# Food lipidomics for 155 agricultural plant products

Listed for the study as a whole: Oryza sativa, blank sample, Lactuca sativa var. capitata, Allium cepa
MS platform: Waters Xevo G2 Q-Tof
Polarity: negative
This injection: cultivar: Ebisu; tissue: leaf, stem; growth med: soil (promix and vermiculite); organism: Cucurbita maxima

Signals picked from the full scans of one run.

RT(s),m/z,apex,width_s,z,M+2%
303,952.514,7.6e2,5,-,-
303,670.459,4.6e2,4,-,-
303,973.666,4.2e2,2,-,-
303,943.490,3.6e2,3,-,-
303,999.507,3.3e2,2,-,-
304,951.521,7.4e2,4,-,-
304,983.545,2.6e2,3,-,-
304,322.709,2.2e2,3,-,-
304,877.635,4.6e2,2,-,-
304,1008.521,4.2e2,1,-,-
304,945.510,3.3e2,1,-,-
304,995.503,3.2e2,2,-,-
304,1006.502,3.0e2,2,-,-
304,106.039,2.6e2,2,-,-
304,801.535,6.2e2,2,-,-
304,993.525,2.9e2,2,-,-
304,1003.544,2.1e2,4,-,-
304,959.489,4.8e2,3,-,-
304,1021.508,4.2e2,2,-,-
304,144.882,3.5e2,5,-,-
304,697.482,3.0e2,4,-,-
304,989.648,2.1e2,2,-,-
305,800.543,7.8e2,8,-,-
305,195.810,7.5e2,3,-,-
305,854.579,6.7e2,2,-,-
305,870.622,4.3e2,4,-,-
305,961.506,4.0e2,2,-,-
305,843.590,3.9e2,2,-,-
305,996.542,3.3e2,4,-,-
305,1044.702,8.0e2,2,-,-
305,1022.503,6.1e2,2,-,-
305,828.592,5.2e2,3,-,-
305,857.597,3.6e2,2,-,-
305,136.052,2.5e2,5,-,-
305,123.058,4.1e2,2,-,-
305,987.517,4.0e2,1,-,-
305,928.611,3.9e2,1,-,-
305,768.561,7.8e2,2,-,-
305,158.976,4.5e2,5,-,-
305,988.536,2.3e2,3,-,-
306,822.533,5.1e2,2,-,-
306,962.481,4.1e2,2,-,-
306,986.506,3.5e2,2,-,-
306,998.523,3.2e2,3,-,-
306,596.455,2.9e2,2,-,-
306,693.443,6.8e2,1,-,-
306,923.648,5.2e2,1,-,-
306,219.845,5.1e2,12,-,-
306,1023.477,2.4e2,2,-,-
306,670.459,5.3e2,3,-,-
306,782.577,3.1e2,1,-,-
306,973.525,2.3e2,4,-,-
306,814.550,2.1e2,4,-,-
307,829.595,8.1e2,2,-,-
307,856.595,7.7e2,2,-,-
307,100.933,6.2e2,4,-,-
307,858.617,5.6e2,4,-,-
307,878.634,3.6e2,5,-,-
307,322.715,3.9e2,3,-,-
307,596.464,3.9e2,2,-,-
307,600.537,3.1e2,2,-,-
307,221.840,8.4e2,7,-,-
307,877.621,3.8e2,3,-,-
307,844.642,3.8e2,2,-,-
307,999.525,2.7e2,3,-,-
307,986.518,2.7e2,1,-,-
308,485.283,3.9e2,2,-,-
308,121.038,2.4e2,3,-,-
308,801.554,5.3e2,2,-,-
308,831.598,4.8e2,2,-,-
308,833.602,3.5e2,3,-,-
308,194.080,2.2e2,7,-,-
308,995.527,5.5e2,5,-,-
309,690.572,5.2e2,6,-,-
309,957.530,4.8e2,14,-,-
309,981.518,4.2e2,6,-,-
309,1004.549,4.2e2,13,-,-
309,1074.393,2.5e2,12,-,-
310,981.539,7.8e2,13,-,-
310,1546.117,7.6e2,4,-,-
310,1053.519,7.5e2,12,-,-
310,199.805,7.3e2,7,-,-
310,396.394,6.1e2,5,-,-
310,978.532,4.6e2,6,-,-
310,162.841,3.5e2,8,-,-
310,1545.125,3.3e2,5,-,-
310,1017.567,2.9e2,11,-,-
310,201.798,2.7e2,5,-,-
311,1072.380,3.3e2,11,-,-
311,993.540,2.4e2,12,-,-
311,1040.578,2.1e2,8,-,-
311,1060.579,2.0e2,10,-,-
312,932.516,6.3e2,6,-,-
312,1084.402,4.5e2,6,-,-
312,941.396,4.2e2,5,-,-
312,1013.542,2.8e2,5,-,-
313,1083.417,6.8e2,9,-,-
313,982.539,3.7e2,10,-,-
313,1033.558,2.0e2,7,-,-
315,1071.373,4.1e2,10,-,-
316,1031.556,6.4e2,11,-,-
316,1098.478,2.3e2,5,-,-
316,1016.568,2.1e2,10,-,-
317,800.546,7.4e2,15,-,-
317,891.681,5.6e2,4,-,-
317,984.546,2.3e2,13,-,-
319,142.881,3.9e2,20,-,-
319,1008.559,3.4e2,4,-,-
319,1027.555,3.0e2,11,-,-
319,1001.575,2.5e2,8,-,-
320,1011.559,3.0e2,5,1,-
320,882.661,3.9e2,4,-,-
320,691.443,3.4e2,7,-,-
321,671.469,6.0e2,4,-,-
321,187.943,2.0e2,5,-,-
321,842.590,7.2e2,7,-,-
321,981.558,4.8e2,7,-,-
321,856.600,3.2e2,9,-,-
321,896.619,2.7e2,5,-,-
322,547.470,7.1e2,3,-,-
322,854.599,5.6e2,8,-,-
322,655.599,3.4e2,2,-,-
322,690.585,5.6e2,5,-,-
322,717.605,4.5e2,4,-,-
322,941.703,3.4e2,4,-,-
323,865.639,7.2e2,2,-,-
323,912.677,4.1e2,5,-,-
323,913.659,3.9e2,4,-,-
323,695.470,3.5e2,6,-,-
323,107.023,3.3e2,3,-,-
323,1015.551,5.5e2,2,-,-
323,830.589,3.3e2,4,-,-
323,718.614,2.6e2,3,-,-
323,956.691,2.3e2,1,-,-
323,734.558,7.0e2,4,-,-
323,990.494,6.0e2,2,-,-
323,885.645,5.9e2,7,-,-
323,915.699,2.5e2,5,-,-
324,926.670,8.2e2,4,-,-
324,671.462,6.9e2,15,-,-
324,1004.537,4.7e2,4,-,-
324,925.649,4.4e2,3,-,-
324,636.588,4.2e2,4,-,-
324,913.680,3.8e2,4,-,-
324,1004.730,3.0e2,3,-,-
324,487.476,2.6e2,4,-,-
324,784.579,2.5e2,5,-,-
324,745.620,2.1e2,2,-,-
324,674.569,7.5e2,5,1,-
324,874.701,6.7e2,4,-,-
324,909.693,4.6e2,4,-,-
324,691.432,4.2e2,4,1,-
324,728.633,3.2e2,3,-,-
324,735.573,2.4e2,1,-,-
325,938.657,6.2e2,2,1,-
325,914.695,5.3e2,2,-,-
325,720.622,4.8e2,4,-,-
325,144.882,4.2e2,20,-,-
325,468.448,3.9e2,4,-,-
325,984.650,3.4e2,3,-,-
325,767.635,3.3e2,7,-,-
325,100.934,4.4e2,11,-,-
325,908.694,3.6e2,3,-,-
325,826.576,3.5e2,5,-,-
325,637.600,3.2e2,4,-,-
325,827.676,2.1e2,4,-,-
325,493.470,2.0e2,4,-,-
326,975.714,7.3e2,3,-,-
327,701.592,4.4e2,3,-,-
327,975.740,4.3e2,4,-,-
327,734.571,3.8e2,5,-,-
327,486.472,3.1e2,2,-,-
327,884.650,7.1e2,3,-,-
327,801.571,5.5e2,5,-,-
327,988.535,3.9e2,4,-,-
327,322.714,3.6e2,8,-,-
327,721.613,3.2e2,5,-,-
327,857.610,3.2e2,1,-,-
327,813.653,2.9e2,2,-,-
327,144.878,2.3e2,5,-,-
327,803.578,2.3e2,7,-,-
327,409.404,7.6e2,3,-,-
327,813.607,4.3e2,5,-,-
327,841.572,4.0e2,3,-,-
327,714.617,2.0e2,6,-,-
328,622.474,6.3e2,2,-,-
328,908.560,4.7e2,2,1,-
328,974.717,5.8e2,2,-,-
328,158.976,4.1e2,4,-,-
328,1018.688,3.6e2,4,1,-
329,954.652,5.8e2,4,-,-
329,1123.689,2.6e2,4,-,-
329,896.629,5.6e2,6,-,-
329,1061.687,4.6e2,4,-,-
329,1025.720,2.8e2,4,-,-
330,929.677,3.4e2,4,-,-
330,1452.011,3.1e2,6,-,-
331,1003.559,5.3e2,7,-,-
331,1015.556,4.3e2,5,-,-
331,985.545,3.6e2,4,-,-
331,1079.395,2.7e2,6,-,-
332,195.813,6.8e2,10,-,-
332,961.552,4.9e2,7,1,-
332,199.807,4.3e2,4,-,-
332,968.541,2.7e2,4,-,-
332,982.561,2.7e2,6,-,-
332,1098.475,2.1e2,6,-,-
333,1006.536,7.5e2,7,1,-
333,1022.548,7.0e2,5,-,-
333,1017.557,6.2e2,7,-,-
333,1001.554,4.9e2,3,-,-
333,1026.574,4.7e2,4,-,-
333,320.715,3.6e2,4,-,-
333,1033.569,2.5e2,4,-,-
334,1009.550,5.7e2,4,-,-
334,670.458,4.0e2,4,-,-
334,124.053,2.4e2,6,-,-
334,991.502,6.5e2,6,-,-
334,221.844,3.8e2,7,-,-
334,1004.543,3.6e2,7,-,-
334,993.561,3.3e2,6,-,-
334,1013.575,2.9e2,4,-,-
335,675.588,5.7e2,5,-,-
335,219.845,3.4e2,8,-,-
335,842.602,3.2e2,6,-,-
335,691.428,4.0e2,2,-,-
335,801.595,3.3e2,7,-,-
336,199.803,3.0e2,3,-,-
336,686.631,2.3e2,4,-,-
337,625.493,6.1e2,6,-,-
337,710.628,2.4e2,9,-,-
338,898.639,6.8e2,11,1,-
338,174.954,2.5e2,13,-,-
338,796.619,2.1e2,10,-,-
339,794.626,7.9e2,7,-,-
339,768.637,4.2e2,7,-,-
339,694.453,3.3e2,11,-,-
339,809.598,3.0e2,9,-,-
341,1029.722,6.9e2,9,-,-
341,754.639,6.0e2,6,-,-
341,485.284,2.7e2,9,-,-
341,1123.693,2.3e2,9,-,-
341,134.036,2.0e2,9,-,-
344,1506.236,4.0e2,7,-,-
344,923.582,3.9e2,7,-,-
344,976.736,3.1e2,8,-,-
344,954.736,3.1e2,6,-,-
344,560.463,2.7e2,8,-,-
345,984.696,6.0e2,6,-,-
346,884.651,3.1e2,6,-,-
346,801.534,2.2e2,6,-,-
347,1073.736,7.1e2,7,-,-
347,322.714,5.4e2,6,-,-
347,1030.691,3.3e2,8,-,-
347,909.580,3.7e2,2,1,-
347,887.625,2.1e2,4,-,-
348,531.449,4.0e2,3,-,-
348,954.522,2.2e2,5,-,-
349,871.629,7.4e2,5,1,-
349,558.481,2.5e2,4,-,-
349,107.025,2.4e2,12,-,-
350,940.696,2.6e2,7,-,-
350,1132.690,2.4e2,4,-,-
350,497.488,4.3e2,4,-,-
350,901.553,4.0e2,3,-,-
350,940.555,2.0e2,1,-,-
350,1069.710,8.3e2,3,1,-
350,671.461,7.5e2,6,-,-
350,1096.729,6.0e2,3,1,-
350,840.570,5.1e2,5,-,-
350,195.813,4.6e2,6,-,-
350,670.456,4.3e2,13,-,-
350,802.557,3.9e2,3,-,-
350,106.041,2.3e2,7,-,-
350,691.562,2.1e2,6,-,-
351,917.700,8.2e2,3,-,-
351,766.651,4.3e2,2,-,-
351,941.695,3.4e2,4,-,-
351,771.642,2.4e2,2,-,-
351,692.422,2.4e2,3,-,-
351,162.841,2.2e2,2,-,-
351,688.604,7.0e2,2,-,-
351,797.591,3.1e2,3,-,-
351,895.660,2.6e2,2,-,-
351,699.640,4.5e2,3,-,-
351,158.979,4.2e2,5,-,-
351,123.056,4.0e2,2,-,-
351,847.624,7.7e2,4,1,46
351,842.605,5.3e2,2,1,-
351,716.628,4.9e2,3,-,-
351,671.473,4.6e2,3,-,-
351,902.717,4.1e2,4,-,-
351,691.436,4.0e2,4,-,-
351,144.880,3.7e2,11,-,-
351,221.841,3.6e2,3,-,-
351,531.458,2.8e2,1,-,-
352,197.808,5.7e2,6,-,-
352,695.453,3.5e2,3,-,-
352,320.721,2.6e2,3,-,-
352,575.505,7.6e2,3,-,-
352,100.931,5.0e2,4,-,-
352,952.671,4.9e2,4,-,-
352,918.707,3.7e2,3,-,-
352,856.591,2.4e2,3,-,-
352,136.051,2.1e2,3,-,-
352,966.571,3.2e2,3,-,-
352,1019.679,2.2e2,5,-,-
353,768.650,5.5e2,3,-,-
353,840.595,4.0e2,3,-,-
353,666.606,3.4e2,3,-,-
353,939.541,4.1e2,3,-,-
353,854.695,3.1e2,6,-,-
353,547.477,2.9e2,5,-,-
353,485.294,2.4e2,6,-,-
354,950.656,7.9e2,4,-,-
354,916.696,4.9e2,4,-,-
354,142.883,3.0e2,11,-,-
354,750.632,6.8e2,4,-,-
354,158.974,4.1e2,8,-,-
354,940.700,3.0e2,5,-,-
354,875.646,3.0e2,5,-,-
354,148.052,2.6e2,4,-,-
355,852.696,6.1e2,5,-,-
355,320.715,3.5e2,22,-,-
355,724.653,3.4e2,6,-,-
355,485.280,2.8e2,5,-,-
356,873.638,7.3e2,6,-,-
356,219.844,2.1e2,4,-,-
357,869.618,5.3e2,2,-,-
357,909.670,4.7e2,6,1,-
357,802.560,3.4e2,3,-,-
357,672.468,3.7e2,6,-,-
357,886.668,3.3e2,6,-,-
357,199.805,2.3e2,5,-,-
358,979.706,3.4e2,5,-,-
358,901.643,3.1e2,4,-,-
358,670.444,2.8e2,7,-,-
358,940.552,2.1e2,3,-,-
358,691.436,4.2e2,5,-,-
358,841.623,4.0e2,3,-,-
359,845.652,5.6e2,3,-,-
359,695.460,4.6e2,3,-,-
359,100.929,4.2e2,1,-,-
359,882.629,3.0e2,3,-,-
359,137.009,2.9e2,4,-,-
359,187.941,2.1e2,3,-,-
359,938.533,6.6e2,4,-,-
359,521.494,3.2e2,1,-,-
359,980.711,2.9e2,2,-,-
359,800.544,2.4e2,5,-,-
359,693.450,6.6e2,12,-,-
359,1091.720,4.3e2,4,-,-
359,913.666,4.0e2,6,-,-
359,910.672,3.1e2,2,-,-
359,954.707,2.4e2,15,-,-
359,895.615,2.2e2,4,-,-
360,849.613,5.5e2,3,-,-
360,894.625,2.9e2,5,-,-
360,936.595,4.7e2,5,-,-
360,850.628,3.8e2,4,-,-
360,954.667,2.3e2,5,-,-
361,585.481,6.5e2,5,1,-
361,766.628,5.8e2,4,-,-
361,938.545,4.5e2,10,-,-
361,142.882,4.4e2,3,-,-
361,673.487,3.9e2,9,-,-
361,860.662,2.1e2,3,-,-
361,854.597,2.1e2,3,-,-
361,848.636,5.8e2,5,-,-
361,780.596,3.8e2,4,-,-
361,160.842,2.1e2,7,-,-
362,863.651,2.5e2,6,-,-
363,848.619,4.0e2,6,-,-
363,900.713,3.2e2,5,-,-
364,195.811,5.4e2,10,-,-
364,197.812,5.4e2,3,-,-
364,820.601,2.7e2,5,-,-
364,509.492,6.2e2,5,1,-
364,124.050,2.2e2,2,-,-
365,318.717,2.1e2,4,-,-
365,750.653,5.4e2,2,-,-
365,1082.752,3.3e2,5,-,-
365,322.717,2.9e2,10,-,-
365,134.036,2.4e2,5,-,-
365,862.643,2.2e2,5,-,-
366,144.882,4.6e2,7,-,-
366,1053.751,4.5e2,9,1,-
366,694.460,3.8e2,6,-,-
366,899.669,2.1e2,2,-,-
366,841.580,3.8e2,7,-,-
366,780.597,2.5e2,5,-,-
366,752.665,2.4e2,4,-,-
367,666.638,6.1e2,4,-,-
367,1081.749,4.5e2,5,-,-
367,669.444,7.3e2,9,-,-
367,1101.699,6.4e2,6,-,-
367,695.459,5.4e2,10,-,-
367,693.443,4.4e2,7,-,-
367,219.844,3.1e2,5,-,-
367,872.672,2.7e2,3,-,-
